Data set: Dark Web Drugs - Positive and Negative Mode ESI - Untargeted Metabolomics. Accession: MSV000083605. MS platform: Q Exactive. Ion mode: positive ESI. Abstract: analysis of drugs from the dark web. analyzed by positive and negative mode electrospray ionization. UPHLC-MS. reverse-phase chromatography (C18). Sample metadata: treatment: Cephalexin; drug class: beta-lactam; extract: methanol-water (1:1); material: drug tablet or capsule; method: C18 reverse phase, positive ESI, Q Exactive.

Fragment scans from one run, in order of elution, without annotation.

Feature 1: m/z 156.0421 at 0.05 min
Product m/z:
51.969 72.937 73.938 74.097 90.948 91.948 113.963 114.948 114.965 115.964 130.063 130.956 131.974 132.958 132.975 133.975 140.950 156.042
int:
11 51 27 158 22 16 75 23 49 30 102 14 40 33 42 16 16 999

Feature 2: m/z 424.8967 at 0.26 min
Product m/z:
90.977 220.934 288.922
int:
999 693 336

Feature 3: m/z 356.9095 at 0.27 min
Product m/z:
53.429 54.577 75.293 88.759 90.977 182.518 220.934 288.921
int:
47 49 55 63 999 63 809 182

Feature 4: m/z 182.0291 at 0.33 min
Product m/z:
80.945 116.966 130.982 144.997 156.997 159.013 176.981
int:
31 127 166 102 68 999 32

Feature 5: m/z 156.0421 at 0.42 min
Product m/z:
72.937 73.938 74.097 90.947 91.948 96.937 113.964 114.967 114.974 118.962 130.063 130.982 131.974 132.959 132.978 156.042
int:
86 29 183 39 18 29 85 82 18 22 112 37 50 22 131 999

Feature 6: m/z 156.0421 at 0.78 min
Product m/z:
65.924 72.937 73.938 74.097 78.020 90.948 96.937 102.948 113.964 114.965 130.063 131.974 132.976 142.967 156.042
int:
15 56 17 118 16 21 21 21 68 65 118 34 37 20 999

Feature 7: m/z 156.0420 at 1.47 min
Product m/z:
72.937 73.938 74.097 90.948 102.082 102.949 113.964 114.966 130.063 132.976 156.042
int:
42 23 162 29 16 21 73 53 104 49 999

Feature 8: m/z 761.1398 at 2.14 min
Product m/z:
62.982 78.959 86.892 100.104 113.048 158.019 195.051 201.991 253.038 308.989 314.087 356.431 392.065 392.651 414.047 484.703 719.987
int:
221 228 68 66 71 779 125 315 999 69 154 69 565 80 128 82 92

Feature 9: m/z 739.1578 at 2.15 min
Product m/z:
62.982 78.959 106.065 158.018 164.130 195.050 242.029 248.917 253.038 283.191 316.388 392.065 431.890 463.722 469.680
int:
145 164 44 285 51 75 48 42 999 47 49 678 54 53 50

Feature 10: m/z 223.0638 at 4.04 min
Product m/z:
82.009 104.850 176.980 199.996 223.063
int:
119 128 170 210 999

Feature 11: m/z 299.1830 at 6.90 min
Product m/z:
82.061 89.966 134.933 166.960 236.940 253.178 273.802 299.182
int:
63 55 60 63 74 106 62 999

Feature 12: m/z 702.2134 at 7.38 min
Product m/z:
73.047 91.057 149.045 167.055 223.063 225.042 227.023 265.056 281.047 285.009 297.082 299.060 355.069 359.028 371.103 429.087
int:
386 999 84 262 413 228 84 59 110 466 81 562 831 555 197 191

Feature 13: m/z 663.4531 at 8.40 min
Product m/z:
57.070 90.915 201.849 205.976 264.890 327.078 327.110 383.140 439.202 495.265 551.328 607.388 663.451
int:
220 39 42 41 42 217 39 438 632 999 493 146 47

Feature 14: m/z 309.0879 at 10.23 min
Product m/z:
90.976 121.966 138.992 186.992 210.009 227.035 228.019 229.015 268.061 309.089
int:
315 50 33 30 52 114 103 107 999 89

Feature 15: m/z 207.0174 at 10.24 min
Product m/z:
115.964 116.972 133.974 156.990 165.991 184.001
int:
999 57 372 52 83 137
